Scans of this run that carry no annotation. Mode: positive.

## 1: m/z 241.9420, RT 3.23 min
168.9152 844;
173.0082 689;
177.9137 800;
196.9151 800;
204.9035 341;
212.9206 726;
220.9380 519;
231.9269 629;
232.9360 415;
239.9333 1000

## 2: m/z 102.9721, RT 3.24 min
84.9605 1000;
97.0294 425;
102.9727 821

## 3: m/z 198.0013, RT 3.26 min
120.9533 348;
156.9741 424;
162.9426 286;
166.9501 467;
170.9676 619;
174.9880 1000;
176.0541 495;
178.9786 200;
188.1269 557

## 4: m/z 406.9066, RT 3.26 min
241.9416 410;
290.8961 379;
320.8908 469;
321.8476 363;
341.8740 359;
350.8714 480;
354.8416 402;
358.8567 379;
359.8930 773;
368.8898 820;
386.8808 492;
388.8970 1000;
389.8912 371;
397.3528 410

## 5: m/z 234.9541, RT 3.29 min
102.9536 82;
145.0173 60;
180.9180 63;
193.9173 45;
193.9496 78;
198.9335 120;
211.0442 47;
212.9526 64;
217.0450 24;
217.9360 118;
218.9384 38;
225.0669 49;
234.9552 1000

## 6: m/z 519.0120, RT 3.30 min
255.0331 279;
338.9029 338;
424.4804 239;
426.8617 221;
433.9379 219;
449.8287 217;
481.8170 199;
489.4808 241;
498.4899 684;
499.0023 270;
499.4909 243;
507.4981 1000;
508.0018 668;
516.4871 206

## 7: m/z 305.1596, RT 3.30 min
233.8964 81;
243.8672 165;
249.9020 70;
259.9611 66;
268.8925 70;
268.9295 136;
270.9128 76;
276.9543 87;
281.9019 99;
288.9199 65;
297.9055 107;
303.1175 87;
303.1984 80;
305.1556 1000

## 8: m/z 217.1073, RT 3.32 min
162.9385 34;
194.9057 37;
195.9133 10;
198.9203 37;
198.9573 34;
199.9947 24;
200.9266 90;
217.1042 1000

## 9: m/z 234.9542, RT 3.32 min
194.9420 152;
195.0129 87;
196.9094 84;
198.9290 169;
198.9951 96;
200.9458 138;
203.9523 161;
207.0520 214;
211.9395 138;
216.9426 275;
216.9710 88;
217.9305 132;
219.0547 26;
234.9535 1000

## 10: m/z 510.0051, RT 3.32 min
155.9759 129;
250.9106 122;
351.3757 137;
444.4712 128;
450.4427 192;
451.4897 144;
452.8398 124;
459.4770 122;
468.1468 139;
468.8993 124;
482.0076 115;
498.4979 187;
507.4999 1000;
508.0078 106

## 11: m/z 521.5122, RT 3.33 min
193.9513 484;
301.9125 445;
310.9143 324;
311.9119 316;
326.9160 469;
397.8598 419;
433.9348 416;
443.4944 363;
478.8017 472;
485.2819 336;
498.4957 584;
507.5045 1000;
508.0115 366;
510.0065 372

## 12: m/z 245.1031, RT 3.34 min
166.0102 168;
195.9211 140;
197.1187 117;
218.9470 137;
219.2242 18;
231.9179 122;
241.9391 139;
245.0995 1000

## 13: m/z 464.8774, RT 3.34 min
314.8528 219;
332.8589 220;
350.8794 284;
357.8148 307;
368.8811 365;
374.8245 301;
392.8279 397;
410.8435 510;
421.4913 217;
428.8483 1000;
429.8459 275;
446.8615 520;
447.8605 239;
464.8730 382

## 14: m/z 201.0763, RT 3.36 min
104.8553 10;
137.0132 38;
154.9569 19;
156.0457 45;
176.9592 37;
182.9429 64;
182.9791 30;
183.9540 7;
184.9669 148;
191.9401 32;
201.0743 1000

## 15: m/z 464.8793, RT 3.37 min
314.8534 424;
350.8721 445;
356.8087 468;
359.8764 331;
368.8762 326;
374.8232 520;
392.8285 345;
394.8258 281;
405.8439 277;
410.8296 343;
428.8452 1000;
446.8514 468;
447.8687 428;
464.8751 769

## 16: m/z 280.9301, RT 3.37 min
145.0236 256;
163.0885 264;
175.9366 386;
186.9078 264;
193.9490 703;
198.8984 287;
202.9495 270;
205.9222 292;
211.9530 485;
215.8887 331;
249.9389 270;
263.8931 320;
269.9211 1000;
270.9474 259

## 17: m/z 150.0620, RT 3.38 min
89.0575 694;
107.0880 1000;
112.0290 944;
134.9428 659

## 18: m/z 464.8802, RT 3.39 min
234.8667 198;
324.8631 263;
332.8650 360;
350.8826 304;
368.8901 560;
392.8286 369;
394.8307 212;
428.8498 379;
429.8608 237;
431.8907 216;
445.5097 308;
446.8710 1000;
459.2228 237;
464.8761 918

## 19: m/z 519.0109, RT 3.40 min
95.0154 381;
247.9283 308;
335.8110 494;
379.8594 293;
404.8026 377;
409.3300 322;
409.8788 377;
425.8197 388;
466.4688 300;
498.4934 1000;
504.7321 286;
507.4979 850;
508.0051 304;
508.4919 293

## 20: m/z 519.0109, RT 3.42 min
284.8923 389;
308.9229 262;
323.8790 319;
327.3519 257;
386.8011 216;
389.8751 254;
413.8013 216;
430.1131 224;
463.8094 224;
498.4997 1000;
499.0020 346;
507.5070 605;
508.0036 232;
509.9975 284

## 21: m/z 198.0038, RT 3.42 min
116.9336 473;
125.0038 267;
161.1415 302;
174.9772 1000;
176.9782 193;
178.9755 241;
179.1096 264;
179.9906 309;
194.9894 212

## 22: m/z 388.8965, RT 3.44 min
184.9430 392;
238.8699 411;
298.8355 260;
315.8398 251;
317.8590 258;
332.8624 474;
350.8794 272;
352.8786 1000;
368.8775 387;
370.8798 760;
372.9078 513;
386.8958 336;
387.2406 258;
388.8921 368

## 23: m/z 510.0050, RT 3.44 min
298.8310 239;
304.8698 345;
331.8944 269;
372.8641 325;
385.9862 404;
404.4742 236;
440.8318 234;
453.9458 453;
498.4849 394;
498.5073 352;
507.5006 1000;
507.6129 251;
507.9900 431;
508.0165 451

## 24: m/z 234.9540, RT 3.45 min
180.9166 53;
180.9327 57;
188.9431 80;
191.0557 87;
198.9304 78;
203.1273 71;
207.0543 65;
209.0695 90;
211.9555 65;
212.9233 75;
212.9387 63;
216.9377 169;
219.1253 85;
234.9517 1000

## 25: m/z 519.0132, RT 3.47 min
292.8956 192;
350.9756 293;
359.8796 145;
374.8152 125;
395.4740 158;
403.8502 138;
405.4853 120;
425.0958 120;
440.1584 119;
455.8295 145;
457.8148 154;
480.4879 156;
499.9992 114;
507.4977 1000

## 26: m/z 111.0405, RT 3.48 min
74.9783 597;
79.0199 683;
90.0100 555;
91.0283 1000;
92.9832 464;
96.0107 659;
97.0265 521;
99.0114 502;
100.0352 616

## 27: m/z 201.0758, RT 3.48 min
144.0461 52;
156.9801 51;
158.9677 148;
165.9523 92;
169.0253 96;
173.9311 89;
176.9781 149;
181.9608 73;
183.9888 61;
184.9642 56;
194.2093 68;
194.9069 58;
195.9844 72;
201.0765 1000

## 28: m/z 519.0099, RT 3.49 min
238.9618 183;
303.8677 190;
306.8772 248;
331.8080 148;
345.1095 186;
365.8116 234;
375.7757 212;
457.3348 150;
465.1704 157;
472.8259 166;
493.7885 186;
498.4957 383;
507.5042 1000;
516.8164 169

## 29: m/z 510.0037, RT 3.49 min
245.9054 278;
306.3435 344;
396.9767 258;
410.8415 384;
411.9344 220;
444.7718 288;
455.8041 247;
471.9342 222;
480.4884 273;
498.4825 578;
499.0008 222;
505.0267 245;
507.4994 1000;
508.0007 318

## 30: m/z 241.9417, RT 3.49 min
89.0608 457;
164.1150 234;
185.9083 350;
188.9174 310;
193.9439 431;
196.9123 543;
200.9433 792;
214.0637 259;
220.0665 533;
221.9196 411;
230.9332 1000;
232.9350 426;
239.0592 457;
239.1592 244

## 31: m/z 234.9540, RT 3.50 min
138.9926 112;
162.9445 151;
176.0248 68;
181.0384 82;
198.9558 137;
216.9397 370;
223.9499 155;
234.9530 1000

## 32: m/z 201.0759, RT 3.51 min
141.9358 55;
166.9609 43;
170.9632 22;
174.9470 73;
179.0163 41;
182.9856 135;
184.9712 100;
201.0720 1000

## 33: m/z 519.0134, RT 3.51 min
248.8461 245;
395.4772 386;
441.8169 206;
445.8195 171;
451.9381 171;
453.9404 225;
463.0273 171;
480.4859 420;
489.9032 200;
498.4904 396;
498.9857 196;
507.4922 1000;
510.0011 198;
515.0672 151

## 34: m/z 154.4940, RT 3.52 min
106.9650 266;
113.9635 316;
114.9492 137;
115.9678 344;
115.9828 293;
124.9728 371;
134.9407 223;
134.9890 94;
135.0220 352;
136.0409 375;
142.9863 1000

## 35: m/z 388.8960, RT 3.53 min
263.8796 333;
274.8934 283;
314.8509 314;
332.8622 456;
334.8678 456;
338.8962 416;
352.8655 673;
354.8752 298;
368.3762 421;
368.8791 581;
369.9109 285;
370.8830 801;
372.8874 505;
388.8919 1000

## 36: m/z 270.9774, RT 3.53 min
178.9134 305;
194.9144 249;
198.9341 308;
215.8872 273;
216.9392 475;
217.9380 314;
218.9412 299;
221.9197 349;
234.9559 1000;
235.9467 396;
248.9358 235;
251.8986 346;
252.9596 804;
260.9129 349

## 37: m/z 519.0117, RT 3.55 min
257.9298 318;
293.9082 283;
323.9151 343;
341.8932 299;
417.1810 396;
428.8471 336;
451.4937 437;
464.8269 308;
488.3325 324;
490.8203 327;
498.4877 469;
507.4936 1000;
509.4893 371;
510.9179 286

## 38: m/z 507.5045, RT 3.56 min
248.9281 390;
283.9602 424;
342.3959 507;
432.3500 551;
453.4890 483;
453.7846 385;
464.3275 385;
467.1092 410;
467.2278 571;
472.8096 444;
478.7607 605;
478.9298 434;
495.9111 414;
498.4807 1000

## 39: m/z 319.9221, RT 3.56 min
194.9087 285;
214.9134 447;
215.9587 431;
218.9026 344;
231.9221 344;
233.9336 549;
234.9363 439;
241.9366 1000;
242.9063 269;
256.9098 261;
267.8935 542;
272.8790 261;
301.0764 700;
306.8939 490

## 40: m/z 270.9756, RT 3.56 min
169.0558 123;
180.9230 102;
195.1726 115;
212.9228 118;
230.1163 110;
234.9519 575;
235.9062 90;
251.9422 97;
252.9604 1000;
253.9363 139;
253.9620 118;
260.9150 164;
262.9139 283;
266.9536 128

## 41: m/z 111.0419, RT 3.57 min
74.9770 746;
79.0175 907;
88.0232 932;
91.0288 627;
96.0110 805;
97.0278 1000;
108.0199 881

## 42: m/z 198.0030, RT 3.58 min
168.9801 97;
174.9875 270;
194.9945 562;
198.0024 1000

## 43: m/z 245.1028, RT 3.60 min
95.0878 64;
186.8966 11;
188.9692 63;
195.9077 11;
206.0151 44;
245.0991 1000

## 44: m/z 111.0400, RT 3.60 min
74.9332 246;
88.0268 635;
90.8622 156;
91.0229 469;
99.0161 1000;
100.0330 616

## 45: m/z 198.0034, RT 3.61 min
152.9541 158;
156.9631 162;
157.9448 181;
159.0934 100;
174.9915 132;
175.9755 138;
190.2025 228;
194.9052 43;
198.0017 1000

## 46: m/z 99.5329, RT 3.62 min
79.0190 323;
88.0237 1000;
91.0274 88;
96.0104 120;
97.0082 97;
97.0304 508

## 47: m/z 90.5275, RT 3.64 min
82.5385 385;
88.0248 1000;
88.2016 145;
88.3067 217

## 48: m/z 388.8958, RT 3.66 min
274.8558 206;
311.8969 209;
314.8509 216;
316.8511 398;
318.8911 180;
332.8757 176;
350.8762 406;
352.8685 277;
354.8679 282;
368.8752 214;
370.8796 296;
371.8816 255;
386.8852 268;
388.8923 1000

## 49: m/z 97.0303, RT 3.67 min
78.9981 832;
88.5071 1000

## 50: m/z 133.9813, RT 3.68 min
84.0075 448;
106.9635 552;
115.9706 424;
126.0487 424;
133.9791 1000

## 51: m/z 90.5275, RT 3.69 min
79.0177 396;
79.8728 92;
88.0249 1000

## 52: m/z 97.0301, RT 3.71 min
78.5214 1000;
78.9972 635;
88.0236 948

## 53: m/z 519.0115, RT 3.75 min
95.0172 259;
245.9480 289;
336.3394 294;
350.8578 264;
442.4932 242;
443.0471 242;
465.3611 254;
469.1496 267;
498.4942 822;
498.8259 244;
498.9816 472;
507.4896 1000;
508.5148 291;
516.4988 306

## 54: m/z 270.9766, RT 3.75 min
185.8996 136;
199.9072 159;
210.9554 155;
216.9426 125;
224.8930 142;
226.8934 149;
232.9339 163;
234.9530 1000;
236.8616 113;
243.8960 119;
248.0032 106;
252.9627 473;
253.9921 147;
261.9387 155

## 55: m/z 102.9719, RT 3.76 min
79.0189 387;
79.0412 199;
84.9601 736;
85.0057 195;
85.0963 109;
88.0234 801;
90.9994 52;
91.0178 241;
91.0268 220;
94.9928 161;
97.0284 1000;
100.0271 240

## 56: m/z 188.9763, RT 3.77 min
116.9294 178;
134.9459 595;
138.9946 219;
162.0073 232;
170.9689 590;
185.9656 275;
188.9729 1000

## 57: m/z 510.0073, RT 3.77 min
136.0692 184;
232.9511 169;
344.2856 240;
361.9445 178;
369.8713 208;
406.7741 296;
438.8217 163;
447.8228 154;
469.8830 165;
498.4840 332;
498.9971 368;
506.8190 163;
507.4964 1000;
507.9966 154

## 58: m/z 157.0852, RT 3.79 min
84.9627 88;
96.9959 59;
106.9671 64;
119.9571 20;
120.9783 75;
133.9797 156;
134.9051 25;
134.9776 78;
136.0031 52;
138.9862 63;
142.9864 228;
143.9838 86;
153.0057 56;
157.0857 1000

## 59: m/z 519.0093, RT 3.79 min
95.0123 322;
229.9275 269;
385.8266 415;
451.4810 319;
453.9553 387;
466.4689 406;
467.7985 279;
474.8025 291;
498.4970 533;
500.4972 399;
507.4941 1000;
507.9924 347;
510.5099 276;
514.0145 334

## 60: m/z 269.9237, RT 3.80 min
185.9068 119;
200.9456 200;
203.9070 166;
216.9380 88;
222.9170 156;
230.9296 146;
234.9506 1000;
239.9377 202;
249.0009 113;
250.9303 172;
250.9748 96;
251.9822 172;
252.9621 569;
260.9125 114

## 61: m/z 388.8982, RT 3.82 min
260.9214 151;
272.9241 154;
296.8419 225;
299.9077 150;
316.8477 340;
326.8488 148;
334.8594 348;
350.8705 295;
352.8693 225;
354.9056 212;
363.2156 170;
369.8820 204;
370.8806 1000;
388.8947 557

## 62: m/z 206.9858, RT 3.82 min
134.9436 902;
148.9751 150;
152.9554 481;
162.0098 1000;
165.0523 654;
170.9189 308;
171.9681 804;
181.0406 414;
188.9800 511;
199.8893 83

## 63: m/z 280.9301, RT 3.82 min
97.9576 328;
163.9640 406;
193.9459 490;
211.9552 689;
220.9673 493;
238.9130 294;
251.0795 287;
251.9099 281;
253.9222 318;
260.9144 1000;
261.9825 294;
269.9194 297;
270.9167 344;
278.9242 392

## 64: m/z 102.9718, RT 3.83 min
78.9538 199;
79.0179 213;
80.0208 38;
84.9620 990;
88.0246 1000;
97.0258 252;
102.9709 308

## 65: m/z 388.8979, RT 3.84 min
262.9251 152;
281.8918 161;
292.9028 252;
314.8621 158;
328.9326 274;
334.8628 208;
354.9023 238;
357.8792 180;
368.2185 165;
368.8757 237;
370.8761 663;
380.8837 196;
383.3661 165;
388.8934 1000

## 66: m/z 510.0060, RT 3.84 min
263.9088 134;
366.1944 124;
384.8021 121;
416.2200 173;
442.0008 143;
442.4813 209;
446.3293 133;
449.3152 121;
449.8458 186;
451.4847 130;
480.4787 124;
498.4984 512;
499.2813 127;
507.4999 1000

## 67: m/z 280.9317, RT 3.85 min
187.9087 475;
194.9092 359;
197.9820 404;
202.9550 336;
212.9621 430;
230.9360 1000;
232.9139 498;
242.9054 354;
243.8990 350;
252.0894 542;
260.9155 794;
262.9127 372;
263.9021 439;
270.9235 838

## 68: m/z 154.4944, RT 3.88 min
124.9695 531;
131.9792 268;
133.9794 510;
134.9806 576;
142.9860 1000

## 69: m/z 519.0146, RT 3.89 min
226.9254 266;
250.9096 254;
305.1049 343;
371.0554 377;
389.8877 314;
403.7925 266;
404.4978 334;
416.3862 297;
429.3717 300;
439.8444 357;
458.1634 323;
498.9958 351;
507.5037 1000;
508.0002 483

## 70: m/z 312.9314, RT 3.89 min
182.9518 179;
230.9433 184;
252.9500 197;
258.8961 157;
269.9284 264;
271.0569 202;
277.9132 221;
292.9313 159;
294.9225 582;
296.9212 192;
302.9742 109;
312.9268 1000

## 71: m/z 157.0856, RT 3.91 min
84.9570 83;
95.0880 163;
97.0642 113;
120.9827 114;
124.9744 91;
133.9754 105;
142.9559 132;
142.9873 237;
143.9834 121;
151.9858 56;
157.0882 1000

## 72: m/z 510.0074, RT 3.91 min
289.1305 422;
290.8972 398;
320.9168 414;
360.9469 494;
395.4842 394;
425.9957 430;
426.4877 434;
447.9622 402;
471.8074 494;
474.4747 406;
498.9808 908;
499.4977 422;
506.8093 410;
507.5114 1000

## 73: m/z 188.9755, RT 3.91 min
129.0555 130;
134.9489 88;
143.9931 132;
152.9504 248;
158.0305 356;
170.9651 1000;
188.9743 402

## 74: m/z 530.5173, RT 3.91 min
271.9310 387;
311.0388 444;
316.8549 395;
357.8626 452;
406.9005 379;
407.8544 351;
410.8157 351;
427.1696 593;
434.7316 427;
438.8265 532;
446.1576 391;
476.8094 391;
507.4916 1000;
507.9990 689

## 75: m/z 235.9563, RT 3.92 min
164.9269 732;
184.9436 716;
189.0431 597;
191.0594 522;
194.9461 1000;
199.9304 508;
201.9493 649;
207.0513 455;
208.9306 582;
216.9420 425;
217.9451 522;
219.0142 679;
219.0506 157;
227.0690 284

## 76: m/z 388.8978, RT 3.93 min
231.8917 175;
245.8696 300;
250.9362 161;
270.8760 205;
292.9066 257;
296.8374 307;
308.9124 162;
309.8625 268;
310.9088 398;
334.8604 161;
350.8759 184;
370.8838 303;
386.9016 200;
388.8972 1000

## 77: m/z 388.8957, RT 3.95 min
238.8682 156;
256.8790 183;
290.9016 202;
314.8463 186;
319.3945 165;
332.8621 139;
336.8786 156;
346.3949 156;
350.8673 147;
352.8689 287;
368.8727 240;
370.8785 193;
373.9930 155;
388.8943 1000

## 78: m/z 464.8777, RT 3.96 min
296.8430 224;
322.8853 242;
332.8640 553;
368.8688 400;
374.8167 228;
376.8594 266;
388.8818 266;
392.8313 364;
410.8394 488;
411.8337 321;
428.8559 630;
446.8621 895;
448.8500 360;
464.8743 1000

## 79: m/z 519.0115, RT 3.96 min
280.8930 393;
341.8892 381;
342.8945 339;
342.9190 541;
365.3671 405;
370.1178 490;
396.8533 389;
420.8701 412;
428.8742 335;
464.8079 416;
498.4931 1000;
498.6660 444;
499.0047 424;
507.5083 479

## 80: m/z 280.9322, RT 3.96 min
166.9312 233;
175.9285 325;
194.9489 192;
211.9560 1000;
212.9176 236;
224.9297 244;
225.8994 303;
232.9332 214;
246.8929 260;
251.0858 198;
253.9134 211;
254.9120 266;
269.9128 493;
276.9453 198

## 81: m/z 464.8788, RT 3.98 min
314.8540 563;
332.8620 640;
350.8782 398;
368.8928 431;
370.8866 442;
374.8313 679;
392.8514 404;
410.8376 621;
428.8504 1000;
430.8598 316;
444.8103 286;
446.8624 624;
448.8513 745;
464.8734 662

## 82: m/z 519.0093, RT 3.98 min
228.0188 217;
315.3757 188;
336.2850 178;
364.8658 190;
374.8518 187;
375.3045 183;
448.1787 223;
480.4937 213;
499.4363 160;
499.5102 258;
507.4996 1000;
508.0053 524;
508.5034 198;
509.9965 187

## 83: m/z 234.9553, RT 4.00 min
136.0658 152;
176.0248 249;
186.1938 97;
190.9485 223;
196.0123 119;
198.9298 431;
214.0095 379;
216.9370 1000;
218.9357 227;
225.0730 272

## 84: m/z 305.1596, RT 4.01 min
196.8932 122;
213.9522 93;
218.9718 65;
224.9019 117;
233.8995 79;
234.8921 81;
241.9094 66;
269.9148 102;
271.9337 94;
286.9522 63;
287.1777 103;
289.0123 71;
303.0894 95;
305.1573 1000

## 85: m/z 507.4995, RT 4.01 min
241.9142 205;
328.3129 222;
350.4011 346;
356.3439 251;
358.9663 222;
371.8618 274;
377.7856 366;
390.3054 323;
406.8261 268;
453.9511 314;
498.4883 812;
498.9799 213;
500.9965 268;
507.5070 1000

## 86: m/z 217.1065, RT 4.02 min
140.9622 62;
140.9983 54;
157.9723 29;
185.9388 78;
192.1016 67;
200.9527 53;
217.1045 1000

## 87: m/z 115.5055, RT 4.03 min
96.0340 1000

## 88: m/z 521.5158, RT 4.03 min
321.9333 267;
349.9013 316;
368.8006 246;
376.8635 231;
426.8220 234;
429.4795 217;
433.9566 281;
441.4903 198;
448.8273 248;
449.1246 242;
498.4897 395;
507.5023 1000;
508.0002 492;
519.7834 194

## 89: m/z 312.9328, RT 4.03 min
137.9676 146;
174.9280 185;
207.9090 178;
220.8850 158;
231.9000 172;
236.8242 174;
259.8969 171;
266.9576 140;
275.1530 155;
276.9080 414;
283.8907 169;
294.9171 508;
302.9037 178;
312.9312 1000

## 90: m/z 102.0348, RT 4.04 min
80.0168 224;
82.0265 208;
84.9602 1000;
88.0135 169;
88.0252 174;
91.0261 33;
92.1292 56;
97.0286 404;
100.0354 144

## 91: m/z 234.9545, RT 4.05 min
145.0256 98;
175.9392 146;
189.0471 86;
191.9357 131;
193.9440 117;
198.9302 177;
201.9367 77;
225.0644 101;
234.9529 1000

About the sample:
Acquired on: maXis
Study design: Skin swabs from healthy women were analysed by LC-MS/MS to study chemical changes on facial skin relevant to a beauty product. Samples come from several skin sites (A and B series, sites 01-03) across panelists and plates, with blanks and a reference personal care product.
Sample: method: C18 reverse phase, ESI positive, maXis; run type: blank
Project: Shiseido skin samples
